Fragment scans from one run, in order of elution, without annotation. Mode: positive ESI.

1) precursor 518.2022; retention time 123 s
msms = {121.0281: 24, 147.0437: 30, 192.1830: 24, 226.1073: 134, 242.1019: 219, 316.9957: 26, 493.2333: 25, 498.4120: 29, 518.2019: 1000}

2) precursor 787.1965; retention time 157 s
msms = {58.0739: 52, 82.9305: 78, 118.8849: 62, 249.0424: 197, 293.0317: 317, 311.0436: 1000, 329.0531: 211, 353.0529: 394, 371.0681: 101, 413.0767: 361, 431.0853: 485, 440.4196: 88, 746.3282: 113, 746.4485: 98, 787.1990: 202}

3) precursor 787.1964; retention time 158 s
msms = {131.0748: 52, 144.0112: 48, 182.0136: 47, 185.9662: 51, 231.0320: 62, 237.0265: 62, 249.0431: 195, 269.0320: 89, 293.0329: 321, 311.0437: 1000, 329.0550: 222, 341.0543: 60, 353.0542: 371, 391.9044: 61, 413.0737: 225, 431.0869: 263, 473.1056: 59, 555.2132: 67, 605.3023: 59, 607.1332: 180, 708.7874: 60, 709.1313: 52, 747.7720: 60, 787.1938: 210}

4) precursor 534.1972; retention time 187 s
msms = {52.9722: 26, 70.9538: 37, 82.9813: 32, 103.8610: 37, 107.0793: 38, 191.9204: 39, 242.1019: 494, 335.4161: 46, 534.1976: 1000}

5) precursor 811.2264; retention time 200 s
msms = {56.9149: 57, 80.0787: 57, 369.3550: 69, 425.0090: 81, 646.5497: 74, 679.1898: 92, 746.4263: 116, 811.2266: 1000}

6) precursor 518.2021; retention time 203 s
msms = {82.9241: 12, 92.9996: 11, 121.0559: 10, 193.0907: 11, 203.0340: 13, 208.8332: 11, 226.1071: 228, 242.1022: 142, 315.0104: 12, 321.0504: 12, 518.2019: 1000}

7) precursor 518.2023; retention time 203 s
msms = {226.1075: 178, 242.1023: 218, 244.1095: 12, 359.6751: 15, 518.2023: 1000}

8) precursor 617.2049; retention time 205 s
msms = {58.9877: 53, 102.9589: 63, 174.9601: 64, 243.2653: 66, 264.7702: 70, 363.8689: 70, 374.9776: 75, 426.9935: 74, 532.3436: 68, 599.6574: 81, 617.2032: 1000}

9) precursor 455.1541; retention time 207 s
msms = {147.0440: 1000, 275.0909: 59, 293.1024: 66, 455.1521: 964}

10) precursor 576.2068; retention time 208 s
msms = {82.9282: 37, 107.8937: 37, 147.0437: 212, 151.0470: 33, 195.0889: 37, 198.0762: 72, 284.1135: 322, 284.1447: 66, 287.0166: 38, 480.6666: 35, 576.2047: 1000}

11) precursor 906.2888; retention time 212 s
msms = {136.0618: 1000, 163.0390: 260, 325.0909: 101}

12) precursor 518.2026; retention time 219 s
msms = {147.0440: 112, 242.1021: 411, 314.9174: 17, 370.1512: 17, 518.2023: 1000}

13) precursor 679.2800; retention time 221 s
msms = {81.8842: 55, 128.1684: 60, 147.0440: 1000, 293.1010: 125, 387.1917: 79}

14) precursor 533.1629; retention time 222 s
msms = {62.0413: 30, 77.9773: 33, 96.9306: 34, 116.9837: 36, 140.0685: 48, 209.0737: 36, 223.9341: 38, 235.8658: 37, 387.1550: 72, 515.1522: 246, 533.1570: 1000}

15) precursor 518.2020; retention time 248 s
msms = {131.0495: 78, 147.0438: 127, 152.0700: 37, 153.0780: 43, 242.1019: 394, 518.2017: 1000}

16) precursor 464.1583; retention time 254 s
msms = {218.0638: 61, 236.0731: 56, 260.0583: 59, 264.0689: 49, 278.0695: 47, 282.0793: 1000, 296.0801: 100, 428.1367: 50, 446.1479: 665, 464.1587: 105}

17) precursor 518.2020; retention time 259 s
msms = {83.0496: 15, 118.0328: 15, 131.0492: 212, 147.0438: 105, 148.0467: 21, 242.1022: 317, 439.9994: 16, 443.2195: 14, 518.2026: 1000}

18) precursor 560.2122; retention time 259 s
msms = {61.0158: 20, 131.0492: 353, 147.0431: 98, 163.0390: 30, 194.0815: 195, 194.1163: 39, 195.0890: 319, 195.1252: 25, 198.0750: 32, 268.1524: 41, 277.1063: 111, 284.1119: 238, 507.0149: 27, 507.7056: 31, 528.2040: 49, 560.2101: 1000}

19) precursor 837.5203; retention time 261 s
msms = {85.0289: 43, 145.0496: 87, 163.0601: 111, 203.1795: 1000, 221.1899: 604}

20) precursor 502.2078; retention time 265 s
msms = {83.0494: 7, 131.0492: 150, 137.0595: 8, 147.0440: 12, 162.0916: 8, 177.0538: 10, 192.1017: 8, 201.0543: 22, 202.0576: 16, 208.0967: 13, 226.1071: 183, 277.1074: 11, 321.1112: 7, 322.1159: 20, 338.1106: 9, 356.1204: 29, 502.2071: 1000}

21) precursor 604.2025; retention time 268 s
msms = {74.9072: 16, 83.0499: 16, 131.0492: 196, 147.0442: 145, 198.0748: 31, 217.1218: 21, 239.0776: 18, 246.0756: 40, 247.0804: 15, 277.1061: 16, 310.0934: 26, 328.1026: 356, 406.1003: 24, 474.1701: 15, 572.2150: 17, 604.2016: 1000}

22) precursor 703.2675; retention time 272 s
msms = {69.0347: 20, 75.9183: 19, 131.0491: 103, 147.0435: 70, 177.0550: 174, 178.0574: 64, 198.0751: 82, 287.0183: 24, 339.1062: 29, 411.2081: 30, 427.1704: 409, 448.0114: 23, 474.1731: 50, 490.1714: 27, 703.2692: 1000}

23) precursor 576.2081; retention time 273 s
msms = {131.0491: 243, 147.0440: 642, 177.0545: 168, 238.0696: 46, 254.1373: 40, 275.0905: 30, 293.1017: 96, 300.1074: 83, 532.1841: 34, 576.2095: 1000}

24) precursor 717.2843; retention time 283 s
msms = {57.9847: 21, 131.0490: 104, 170.1024: 26, 191.0706: 41, 192.0727: 38, 197.1942: 24, 198.0754: 59, 441.1865: 461, 474.1724: 57, 475.1795: 29, 717.2861: 1000}

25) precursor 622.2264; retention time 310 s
msms = {131.0492: 133, 132.0526: 30, 198.0760: 24, 302.0735: 24, 346.1282: 566, 622.2277: 1000}

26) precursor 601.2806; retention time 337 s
msms = {83.0496: 20, 111.0441: 17, 131.0492: 105, 133.0647: 15, 147.0439: 208, 163.0390: 28, 204.1022: 54, 205.1054: 36, 220.0956: 14, 238.0867: 12, 276.1779: 11, 292.2044: 14, 293.2053: 19, 309.1302: 15, 324.1231: 109, 325.1267: 120, 421.2307: 12, 436.2221: 20, 437.2285: 70, 438.2404: 31, 439.2385: 91, 454.2320: 57, 455.2370: 167, 490.2415: 12, 513.2289: 19, 515.4372: 12, 524.4087: 12, 599.1461: 12, 601.2839: 1000}

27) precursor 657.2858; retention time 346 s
msms = {71.9989: 15, 79.8709: 19, 104.8465: 16, 131.0495: 115, 147.0438: 46, 249.8456: 22, 399.1865: 34, 399.6914: 23, 487.1846: 27, 540.2413: 44, 586.2479: 106, 613.2594: 23, 639.2737: 31, 657.2847: 1000}

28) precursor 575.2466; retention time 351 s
msms = {57.9139: 10, 131.0494: 132, 132.0525: 43, 147.0442: 19, 501.1698: 239, 533.7966: 15, 557.2369: 21, 575.2446: 1000}

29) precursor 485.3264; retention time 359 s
msms = {69.0705: 151, 81.0703: 228, 83.0498: 176, 95.0861: 141, 97.0652: 162, 107.0860: 110, 109.1016: 233, 113.0963: 209, 121.1017: 142, 123.0806: 203, 125.0962: 227, 127.1121: 201, 131.0493: 76, 133.1010: 82, 135.0805: 116, 145.1009: 112, 147.1166: 208, 149.0965: 100, 161.1322: 185, 171.1164: 100, 175.1121: 90, 179.1426: 91, 187.1121: 92, 189.1269: 306, 219.1740: 133, 277.1940: 70, 323.2010: 76, 325.2135: 71, 341.2107: 83, 353.2466: 81, 407.2944: 89, 411.2525: 84, 431.2899: 77, 449.3059: 301, 467.3147: 729, 485.3231: 1000}

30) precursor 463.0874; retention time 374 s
msms = {287.0548: 1000, 301.0704: 115, 463.0863: 291}

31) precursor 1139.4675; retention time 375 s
msms = {515.1525: 103, 571.2153: 250, 573.2306: 108, 589.2249: 1000}

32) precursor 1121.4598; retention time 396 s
msms = {497.1409: 413, 499.1568: 77, 571.2148: 1000, 572.2188: 79, 573.2298: 587, 791.2526: 49}

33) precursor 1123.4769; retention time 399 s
msms = {131.0492: 166, 499.1563: 42, 559.2504: 191, 573.2302: 735, 587.2463: 1000}

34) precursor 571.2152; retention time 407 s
msms = {131.0492: 114, 497.1418: 1000, 571.2149: 535}

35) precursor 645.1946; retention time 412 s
msms = {66.0880: 45, 123.0806: 154, 131.0491: 515, 132.0530: 73, 140.9967: 51, 147.0444: 154, 222.8499: 61, 333.0949: 155, 388.7606: 56, 497.1414: 70, 571.1789: 183, 645.1926: 1000}

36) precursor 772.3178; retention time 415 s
msms = {83.0497: 172, 111.0442: 149, 131.0492: 1000, 133.0647: 232, 171.0803: 150, 199.0751: 84, 213.0910: 40, 259.0963: 259, 407.1487: 260}

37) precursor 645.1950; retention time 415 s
msms = {50.0324: 23, 123.0724: 30, 123.0806: 120, 131.0490: 128, 132.0524: 32, 373.3828: 34, 571.1764: 96, 645.1917: 1000}

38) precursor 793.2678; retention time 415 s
msms = {71.0211: 36, 131.0492: 128, 159.0417: 342, 172.0483: 32, 203.0522: 58, 281.0793: 58, 447.1410: 418, 520.8373: 35, 583.1967: 182, 613.2031: 574, 648.2574: 36, 679.8343: 45, 746.2560: 65, 754.3944: 40, 793.2635: 1000}

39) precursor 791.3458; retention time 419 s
msms = {83.0495: 206, 131.0493: 1000, 168.9178: 240, 171.0417: 249, 184.9106: 233, 199.9330: 219, 440.3718: 243, 447.1417: 253, 495.1476: 367, 515.2416: 346, 747.3723: 454}

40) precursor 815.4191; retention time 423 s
msms = {101.8548: 64, 131.0490: 435, 132.0529: 191, 259.0969: 194, 260.0984: 87, 342.7153: 60, 670.5698: 85, 815.4164: 1000}

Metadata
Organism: Veronicastrum virginicum
Mass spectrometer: Orbitrap Fusion
Material: flower
Setting: botanical garden, adult live plants
Dataset: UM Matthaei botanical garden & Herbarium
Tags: Plant peptides
